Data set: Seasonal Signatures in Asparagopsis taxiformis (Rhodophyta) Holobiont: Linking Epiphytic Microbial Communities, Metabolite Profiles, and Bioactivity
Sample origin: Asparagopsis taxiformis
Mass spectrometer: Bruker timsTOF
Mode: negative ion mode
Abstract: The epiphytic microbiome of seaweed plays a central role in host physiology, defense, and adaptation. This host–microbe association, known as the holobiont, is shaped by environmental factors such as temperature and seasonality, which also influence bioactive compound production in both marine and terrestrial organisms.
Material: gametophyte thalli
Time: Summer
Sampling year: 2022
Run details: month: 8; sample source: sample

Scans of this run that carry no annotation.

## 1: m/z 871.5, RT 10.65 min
Top (>70%) at m/z 871.5 126.9.
High (30-70%) at m/z 825.5 255.2.
Mid (10-30%) at m/z 826.5 352.2 351.2 351.2.

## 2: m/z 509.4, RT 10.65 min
Top (>70%) at m/z 509.3 126.9.

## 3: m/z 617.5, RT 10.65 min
Top (>70%) at m/z 601.5 531.4.
High (30-70%) at m/z 617.5 602.5 532.4 364.2 363.2.
Mid (10-30%) at m/z 603.5 533.4 533.4.
Low (<10%) at m/z 172.9.

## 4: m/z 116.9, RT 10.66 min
Top (>70%) at m/z 116.9.
Mid (10-30%) at m/z 100.9.

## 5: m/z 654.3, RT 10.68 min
Top (>70%) at m/z 113.0.
Low (<10%) at m/z 227.2 126.9.

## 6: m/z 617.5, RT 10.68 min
Top (>70%) at m/z 601.5 531.4 363.2.
High (30-70%) at m/z 617.5 602.5 532.4 364.2.
Mid (10-30%) at m/z 603.4 601.4 533.3 365.2.

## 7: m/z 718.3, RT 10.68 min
Top (>70%) at m/z 312.3.
High (30-70%) at m/z 313.3 126.9.
Mid (10-30%) at m/z 220.1.

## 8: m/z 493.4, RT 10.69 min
Top (>70%) at m/z 433.3.
High (30-70%) at m/z 363.2.

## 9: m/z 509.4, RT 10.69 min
Top (>70%) at m/z 363.2.
High (30-70%) at m/z 509.3 427.4 126.9.

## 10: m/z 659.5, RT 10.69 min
Top (>70%) at m/z 659.5.
High (30-70%) at m/z 269.2 126.9.
Mid (10-30%) at m/z 255.3 187.1.

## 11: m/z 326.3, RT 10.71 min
Top (>70%) at m/z 281.2.

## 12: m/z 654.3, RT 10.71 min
Top (>70%) at m/z 113.0.
Mid (10-30%) at m/z 312.3 163.0 119.0.
Low (<10%) at m/z 126.9 114.0 103.0.

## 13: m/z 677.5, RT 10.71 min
Top (>70%) at m/z 677.5 126.9.
High (30-70%) at m/z 677.4.
Mid (10-30%) at m/z 618.5 363.2.

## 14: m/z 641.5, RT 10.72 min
Top (>70%) at m/z 641.6.
High (30-70%) at m/z 624.5 623.5 311.3.
Mid (10-30%) at m/z 639.4 179.1 161.1.

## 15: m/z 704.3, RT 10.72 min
Top (>70%) at m/z 642.6.
High (30-70%) at m/z 643.6 624.5.
Mid (10-30%) at m/z 644.6 641.6 625.5 126.9.
Low (<10%) at m/z 641.5.

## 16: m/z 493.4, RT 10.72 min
Top (>70%) at m/z 433.3 363.2.

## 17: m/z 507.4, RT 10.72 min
Top (>70%) at m/z 126.9.

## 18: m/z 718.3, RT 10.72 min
Top (>70%) at m/z 312.3.
Mid (10-30%) at m/z 313.3.
Low (<10%) at m/z 670.6 282.3 126.9.

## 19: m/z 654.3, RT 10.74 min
Top (>70%) at m/z 163.0.
High (30-70%) at m/z 312.3 119.0.
Mid (10-30%) at m/z 113.0.
Low (<10%) at m/z 534.3 352.3 313.3 195.0 164.0 126.9 118.5.

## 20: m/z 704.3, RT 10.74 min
Top (>70%) at m/z 642.6.
High (30-70%) at m/z 643.6.
Mid (10-30%) at m/z 641.6 624.5.
Low (<10%) at m/z 644.6 642.6 312.3 227.2 126.9.

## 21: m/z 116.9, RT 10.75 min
Top (>70%) at m/z 116.9.
High (30-70%) at m/z 100.9.

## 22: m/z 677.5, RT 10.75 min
Top (>70%) at m/z 126.9.
High (30-70%) at m/z 677.5.
Mid (10-30%) at m/z 677.5 473.4 283.2.

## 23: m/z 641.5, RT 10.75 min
Top (>70%) at m/z 641.6 126.9.
High (30-70%) at m/z 623.5 311.3 161.1.

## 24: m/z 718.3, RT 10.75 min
Top (>70%) at m/z 312.3.
High (30-70%) at m/z 313.3.
Low (<10%) at m/z 312.0 284.3 282.3 126.9.

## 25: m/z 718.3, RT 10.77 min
Top (>70%) at m/z 312.3.
Mid (10-30%) at m/z 313.3.
Low (<10%) at m/z 526.3 241.2.

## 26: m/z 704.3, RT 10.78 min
Top (>70%) at m/z 642.6.
High (30-70%) at m/z 643.6.
Mid (10-30%) at m/z 644.6 642.5 641.6.
Low (<10%) at m/z 645.6 625.5 624.5 283.2 227.2.

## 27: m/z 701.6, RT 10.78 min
Top (>70%) at m/z 641.6.
High (30-70%) at m/z 642.6.
Mid (10-30%) at m/z 643.6 312.3.
Low (<10%) at m/z 624.5 623.5 550.3 516.3 496.3 476.3 313.3 283.2 126.9.

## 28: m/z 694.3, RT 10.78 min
Top (>70%) at m/z 126.9.
High (30-70%) at m/z 677.4.
Mid (10-30%) at m/z 297.2.

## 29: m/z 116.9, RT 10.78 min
Top (>70%) at m/z 116.9.
High (30-70%) at m/z 100.9.

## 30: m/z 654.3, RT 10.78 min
Top (>70%) at m/z 163.0.
High (30-70%) at m/z 312.3 119.0.
Low (<10%) at m/z 534.3 410.3 313.3 165.0 164.0 126.9 113.0.
